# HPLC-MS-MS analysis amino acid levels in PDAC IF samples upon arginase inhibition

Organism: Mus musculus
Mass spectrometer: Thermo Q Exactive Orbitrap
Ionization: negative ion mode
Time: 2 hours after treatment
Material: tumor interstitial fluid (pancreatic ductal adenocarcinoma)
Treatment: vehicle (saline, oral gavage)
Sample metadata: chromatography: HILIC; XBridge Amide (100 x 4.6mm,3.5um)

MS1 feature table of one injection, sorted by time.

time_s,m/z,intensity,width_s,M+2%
439,232.9981,2.5e5,9,-
439,302.0552,2.1e5,7,-
439,155.0099,2.1e5,7,-
439,288.9862,1.7e5,17,-
439,187.1102,1.6e5,11,-
439,134.0306,1.2e5,7,-
439,209.9342,8.7e4,10,-
440,208.9346,8.7e5,11,-
440,172.9859,5.9e5,13,-
440,82.9721,4.5e5,13,-
440,146.0460,3.7e5,9,-
440,210.9316,3.2e5,14,-
440,269.0546,2.8e5,11,-
440,165.8372,1.6e5,7,-
440,243.9679,1.3e5,9,-
440,161.0264,9.2e4,6,-
442,254.0154,2.2e5,28,-
442,159.0299,2.1e5,10,-
442,216.9940,5.9e4,37,-
443,128.9596,6.1e5,13,-
443,82.9723,2.7e5,11,-
443,140.9861,2.6e5,17,-
443,215.0329,2.5e5,10,-
443,188.9719,2.1e5,10,-
443,278.0547,1.6e5,9,-
443,403.3072,1.5e5,21,-
443,165.0226,1.1e5,9,-
443,231.0455,8.3e4,10,-
443,219.0146,5.7e4,21,-
443,280.0521,5.1e4,7,-
445,229.0484,2.6e5,11,-
445,102.9567,2.3e5,14,-
445,135.0315,2.0e5,18,-
445,118.9306,1.9e5,11,-
445,99.0450,1.5e5,10,-
445,136.8631,1.2e5,33,-
445,288.0837,1.1e5,10,-
445,241.0305,6.1e4,11,-
445,217.0297,5.3e4,8,-
446,96.9696,6.8e5,15,-
446,201.1133,2.9e5,8,-
446,134.8651,2.3e5,36,-
446,242.0782,2.3e5,10,-
446,98.9666,2.1e5,21,-
446,126.9051,1.6e5,21,-
446,221.0659,1.5e5,13,-
446,305.0179,1.3e5,7,-
446,286.9121,9.9e4,10,-
446,117.0387,8.3e4,11,-
446,198.0748,7.4e4,7,-
446,178.8435,5.5e4,8,-
446,230.9978,5.0e4,11,-
446,146.9661,4.7e4,14,-
446,295.0858,3.9e4,7,-
446,243.1233,3.8e4,8,-
447,202.9875,7.6e5,23,-
447,92.0345,2.8e5,57,-
447,235.0813,1.6e5,11,-
447,205.0918,1.5e5,8,-
447,149.0456,1.4e5,8,-
447,144.9734,1.3e5,27,-
447,212.0235,1.0e5,8,-
447,187.0098,1.0e5,21,-
447,139.1088,9.7e4,14,-
447,199.0976,8.6e4,13,-
447,227.0082,7.2e4,13,-
447,211.0370,6.6e4,8,-
447,214.0487,6.5e4,7,-
447,221.0818,6.3e4,9,-
447,118.0228,5.4e4,17,-
447,288.0764,4.1e4,6,-
447,271.2279,3.2e4,17,-
449,134.0472,1.2e5,33,-
449,195.0631,6.3e4,6,-
449,295.0937,5.2e4,6,-
449,85.9998,4.9e4,27,-
450,125.9002,1.4e5,9,-
450,236.0048,1.1e5,27,-
450,212.0904,1.0e5,9,-
450,136.1075,9.4e4,13,-
450,201.0385,8.2e4,17,-
450,138.1109,7.3e4,14,-
450,227.0671,6.1e4,7,-
452,89.0562,4.5e5,24,-
452,214.9965,1.5e5,41,-
452,228.0643,8.8e4,13,-
452,209.0043,6.3e4,20,-
452,153.0307,6.2e4,10,-
452,187.0192,5.1e4,16,-
452,181.0145,4.6e4,14,-
452,304.2366,4.2e4,17,-
453,243.0622,6.9e5,10,-
453,116.9725,6.1e5,27,-
453,89.0480,5.8e5,4,-
453,283.0783,2.7e5,10,-
453,118.9696,1.9e5,28,-
453,154.0631,9.4e4,9,-
453,285.0940,9.4e4,9,-
453,222.0450,8.1e4,10,-
453,130.0916,7.5e4,17,-
453,282.0845,7.3e4,6,-
453,183.0066,7.2e4,34,-
453,194.9556,6.5e4,23,-
453,238.0190,6.3e4,11,-
453,217.0830,6.0e4,7,-
453,105.0456,5.6e4,19,-
453,210.9901,4.2e4,23,-
453,282.0453,4.2e4,7,-
453,83.0507,3.7e4,10,-
455,87.0454,7.0e5,10,-
455,201.0535,2.7e5,11,-
455,222.0983,1.2e5,16,-
455,212.0163,1.2e5,11,-
455,203.0508,1.1e5,9,-
455,110.0247,1.1e5,74,-
455,172.0305,9.6e4,13,-
455,220.0827,9.4e4,16,-
455,223.9967,9.3e4,26,-
455,221.9764,5.2e4,7,-
455,229.9875,5.0e4,7,-
455,112.9993,3.4e4,8,-
455,323.0624,3.3e4,9,-
456,156.0535,7.3e5,11,-
456,185.0222,2.1e5,17,-
456,375.1481,1.7e5,7,-
456,230.0468,1.5e5,11,-
456,246.0206,1.3e5,13,-
456,100.0404,8.4e4,14,-
456,250.9816,8.2e4,28,-
456,250.0456,7.7e4,10,-
456,206.0023,6.8e4,10,-
456,105.0508,6.7e4,7,-
456,306.0331,2.8e4,6,-
457,153.0543,7.0e5,11,-
457,150.0396,3.4e5,11,-
457,236.0606,3.2e5,11,-
457,252.0346,2.8e5,11,-
457,211.0824,1.6e5,13,-
457,155.0570,1.3e5,11,-
457,346.0850,1.2e5,8,-
457,227.9905,1.1e5,11,-
457,312.0471,9.7e4,11,-
457,340.1255,8.2e4,8,-
457,188.0202,8.1e4,14,-
457,322.0603,7.1e4,7,-
457,197.0666,6.9e4,10,-
457,214.0131,6.2e4,10,-
457,124.9881,5.5e4,24,-
457,225.9938,3.5e4,7,-
457,155.0501,2.8e4,6,-
459,176.0930,7.2e5,10,-
459,88.9941,5.6e5,21,-
459,173.0263,3.4e5,11,-
459,227.0773,2.6e5,8,-
459,296.0989,1.9e5,8,-
459,241.0929,1.8e5,13,-
459,328.0743,1.5e5,7,-
459,306.1264,1.4e5,8,-
459,162.0773,1.2e5,10,-
459,248.9734,1.1e5,21,-
459,134.9435,1.1e5,23,-
459,152.0485,1.1e5,10,-
459,211.0013,1.0e5,10,-
459,132.9674,9.7e4,8,-
459,314.9802,9.2e4,17,-
459,293.0516,8.9e4,6,-
459,161.0092,8.0e4,41,-
459,159.0106,7.8e4,7,-
459,211.9863,7.7e4,24,-
459,311.0620,7.0e4,10,-
459,141.0217,6.8e4,14,-
459,292.0924,5.4e4,11,-
459,235.9736,4.9e4,34,-
459,130.0590,4.7e4,27,-
459,140.0353,4.1e4,17,-
459,141.0107,4.1e4,13,-
459,191.0389,3.6e4,14,-
459,320.9974,3.2e4,8,-
460,74.0249,4.9e5,50,-
460,83.0255,3.0e5,51,-
460,132.9464,2.8e5,27,-
460,267.0357,2.6e5,8,-
460,223.0201,1.6e5,22,-
460,174.0126,1.2e5,20,-
460,144.0303,1.1e5,21,-
460,145.0619,9.6e4,14,-
460,127.8973,7.7e4,41,-
460,367.1364,7.5e4,7,-
460,126.0197,7.0e4,19,-
460,298.1146,6.3e4,6,-
460,234.9757,6.0e4,28,-
460,127.0401,5.6e4,30,-
460,266.0519,5.4e4,7,-
460,243.1349,4.7e4,19,-
460,174.9928,3.2e4,13,-
462,280.1039,1.8e5,8,-
462,125.9002,1.7e5,16,-
462,238.9940,1.2e5,14,-
462,338.0730,1.0e5,10,-
462,351.1415,9.1e4,7,-
